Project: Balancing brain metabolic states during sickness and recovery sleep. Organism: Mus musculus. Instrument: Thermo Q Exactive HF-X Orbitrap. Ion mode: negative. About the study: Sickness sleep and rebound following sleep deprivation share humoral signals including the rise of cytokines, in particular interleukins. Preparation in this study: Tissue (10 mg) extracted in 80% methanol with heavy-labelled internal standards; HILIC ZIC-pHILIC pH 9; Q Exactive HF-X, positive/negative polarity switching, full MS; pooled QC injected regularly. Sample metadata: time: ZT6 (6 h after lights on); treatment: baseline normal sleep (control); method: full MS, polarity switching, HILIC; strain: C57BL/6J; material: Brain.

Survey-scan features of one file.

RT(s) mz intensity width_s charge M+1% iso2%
174 116.025 1.1e6 9 - - -
174 162.067 1.0e6 17 - - -
174 99.020 1.0e6 17 - - -
174 95.025 9.7e5 17 - - -
174 134.060 8.7e5 16 - - -
174 108.020 8.2e5 13 - - -
174 225.089 7.5e5 16 - - -
174 174.078 7.2e5 12 - - -
174 149.047 6.6e5 17 - - -
174 121.041 6.2e5 17 - - -
174 148.063 6.1e5 17 - - -
174 160.063 6.0e5 19 - - -
174 119.061 5.2e5 17 - - -
174 158.047 5.1e5 15 - - -
174 146.036 5.0e5 10 - - -
174 185.083 4.7e5 7 - - -
174 204.089 4.6e5 17 - - -
174 89.014 4.6e5 10 - - -
174 161.047 4.6e5 10 - - -
174 114.019 4.5e5 18 - - -
174 117.020 4.5e5 8 - - -
174 164.083 4.4e5 25 - - -
174 210.078 4.1e5 11 - - -
174 227.105 4.1e5 16 - - -
174 214.073 4.0e5 9 - - -
174 80.965 4.0e5 24 - - -
174 97.004 3.9e5 12 - - -
174 173.047 3.7e5 10 - - -
174 135.031 3.6e5 10 - - -
174 120.020 3.5e5 9 - - -
174 112.999 3.5e5 19 - - -
174 142.041 3.3e5 10 - - -
174 151.062 3.3e5 13 - - -
174 196.063 3.2e5 15 - - -
174 147.031 3.1e5 10 - - -
174 110.025 2.7e5 28 - - -
174 229.084 2.5e5 7 - - -
174 164.046 2.4e5 12 - - -
174 218.105 2.4e5 19 - - -
174 200.058 2.3e5 11 - - -
174 119.025 2.3e5 15 - - -
174 137.047 2.3e5 19 - - -
174 127.051 2.1e5 26 - - -
174 255.100 2.1e5 17 - - -
174 176.094 2.0e5 11 - - -
174 170.047 2.0e5 18 - - -
174 115.030 2.0e5 11 - - -
174 164.058 2.0e5 17 - - -
174 152.072 1.8e5 22 - - -
174 139.062 1.7e5 19 - - -
174 182.047 1.7e5 17 - - -
174 251.105 1.7e5 11 - - -
174 226.085 1.7e5 17 - - -
174 132.020 1.6e5 16 - - -
174 85.004 1.6e5 24 - - -
174 231.100 1.5e5 6 - - -
174 235.121 1.5e5 37 - - -
174 257.116 1.4e5 13 - - -
174 226.073 1.4e5 11 - - -
174 123.031 1.4e5 17 - - -
175 96.057 1.1e6 17 - - -
175 76.988 9.3e5 8 - - -
175 125.035 3.9e5 19 - - -
175 189.089 3.1e5 16 - - -
175 96.009 2.5e5 26 - - -
175 146.047 2.5e5 19 - - -
175 113.036 2.2e5 18 - - -
175 84.020 2.0e5 15 - - -
175 191.057 1.8e5 19 - - -
175 136.991 1.8e5 8 - - -
175 110.072 1.4e5 19 - - -
176 208.065 1.5e6 6 - - -
176 136.948 3.8e5 17 - - -
176 98.012 2.6e5 15 - - -
176 255.088 2.5e5 22 - - -
176 88.004 2.3e5 25 - - -
176 238.108 2.2e5 33 - - -
176 303.200 2.1e5 20 - - -
177 82.954 3.8e6 6 - - -
177 241.996 5.4e5 6 - - -
177 213.041 3.5e5 4 - - -
177 304.166 3.5e5 4 - - -
177 397.198 3.5e5 4 - - -
177 242.994 2.2e5 4 - - -
177 155.071 1.9e5 114 - - -
177 246.207 1.8e5 4 - - -
177 199.098 1.8e5 25 - - -
177 154.051 1.6e5 13 - - -
177 228.205 1.5e5 193 - - -
177 137.024 1.4e5 30 - - -
178 192.070 2.6e6 6 1 7 -
178 87.009 2.5e6 4 - - -
178 321.155 2.5e6 3 - - -
178 359.030 2.3e6 4 - - -
178 110.976 2.2e6 4 - - -
178 226.108 1.4e6 4 - - -
178 129.056 1.4e6 7 - - -
178 329.019 1.4e6 4 - - -
178 308.163 1.2e6 4 - - -
178 156.067 1.1e6 3 - - -
178 137.035 1.1e6 4 - - -
178 170.082 1.0e6 4 - - -
178 122.072 8.8e5 4 - - -
178 133.087 7.4e5 4 - - -
178 103.040 7.2e5 12 - - -
178 99.009 5.8e5 6 - - -
178 372.179 5.8e5 4 - - -
178 99.045 5.0e5 7 - - -
178 115.051 4.9e5 8 - - -
178 316.140 4.6e5 4 - - -
178 223.109 3.2e5 3 - - -
178 344.148 2.3e5 4 - - -
178 236.106 2.3e5 11 - - -
178 185.045 2.1e5 15 - - -
178 151.051 1.6e5 26 - - -
178 122.025 1.6e5 29 - - -
178 213.077 1.6e5 4 - - -
178 103.004 1.5e5 10 - - -
178 159.102 1.5e5 47 - - -
178 197.058 1.5e5 8 - - -
178 199.062 1.4e5 22 - - -
178 125.024 1.4e5 98 - - -
179 73.029 3.9e6 49 1 3 -
179 71.014 2.1e6 4 - - -
179 111.020 1.4e6 4 - - -
179 101.024 6.3e5 649 - - -
179 103.999 3.9e5 6 - - -
179 131.035 3.6e5 38 - - -
179 232.069 2.8e5 4 - - -
179 151.016 2.6e5 3 - - -
179 311.654 1.8e5 5 - - -
179 141.056 1.6e5 48 - - -
179 126.905 1.6e5 19 - - -
179 158.036 1.6e5 21 - - -
179 157.062 1.3e5 14 - - -
180 273.076 2.7e5 7 - - -
180 147.068 2.3e5 5 - - -
180 139.016 1.9e5 7 - - -
184 93.034 4.0e6 7 - - -
184 129.019 2.5e5 417 - - -
186 114.936 2.4e5 167 - - -
186 272.883 2.0e5 79 - - -
187 93.034 4.0e6 15 - - -
187 143.108 3.5e6 28 - - -
188 74.991 2.4e5 244 - - -
188 139.016 1.6e5 23 - - -
192 174.956 1.8e5 35 - - -
193 132.057 8.1e5 5 - - -
193 120.057 5.6e5 5 - - -
193 107.044 3.8e5 5 - - -
193 163.062 3.7e5 6 - - -
193 147.068 3.0e5 5 - - -
194 166.051 2.3e5 5 - - -
194 168.999 1.7e5 8 - - -
195 102.056 5.8e5 13 - - -
197 135.945 1.7e6 72 - - -
200 353.145 9.5e5 11 1 15 -
200 273.076 4.2e5 15 - - -
200 235.953 2.0e5 18 - - -
201 83.025 1.5e6 10 - - -
201 109.041 1.4e6 9 1 5 -
201 84.009 1.2e6 43 - - -
201 91.030 8.3e5 8 - - -
201 163.062 5.5e5 6 - - -
201 145.052 5.4e5 8 - - -
201 136.051 5.1e5 9 - - -
201 105.046 4.2e5 8 - - -
201 130.041 4.1e5 9 - - -
201 110.036 3.7e5 8 - - -
201 150.067 3.4e5 9 - - -
201 134.036 3.3e5 8 - - -
201 186.078 3.0e5 11 - - -
201 122.036 2.8e5 8 - - -
201 138.067 2.7e5 7 - - -
201 108.020 1.8e5 11 - - -
201 149.047 1.8e5 11 - - -
201 107.025 1.8e5 8 - - -
201 134.072 1.6e5 11 - - -
201 76.988 1.6e5 10 - - -
202 107.036 1.3e6 7 - - -
202 132.057 1.2e6 7 - - -
202 133.052 6.2e5 7 - - -
202 120.057 6.1e5 9 - - -
202 121.052 5.8e5 7 - - -
202 148.051 5.5e5 8 - - -
202 171.068 4.9e5 7 - - -
202 147.067 4.4e5 7 - - -
202 131.036 4.2e5 8 - - -
202 157.052 4.0e5 8 - - -
202 159.068 3.9e5 7 - - -
202 118.041 3.4e5 9 - - -
202 172.063 2.7e5 7 - - -
202 177.078 2.7e5 8 - - -
202 175.062 2.5e5 8 - - -
202 146.072 2.5e5 8 - - -
202 162.067 2.3e5 10 - - -
202 144.057 2.2e5 8 - - -
202 198.078 2.2e5 7 - - -
202 173.083 2.1e5 7 - - -
202 189.078 2.0e5 7 - - -
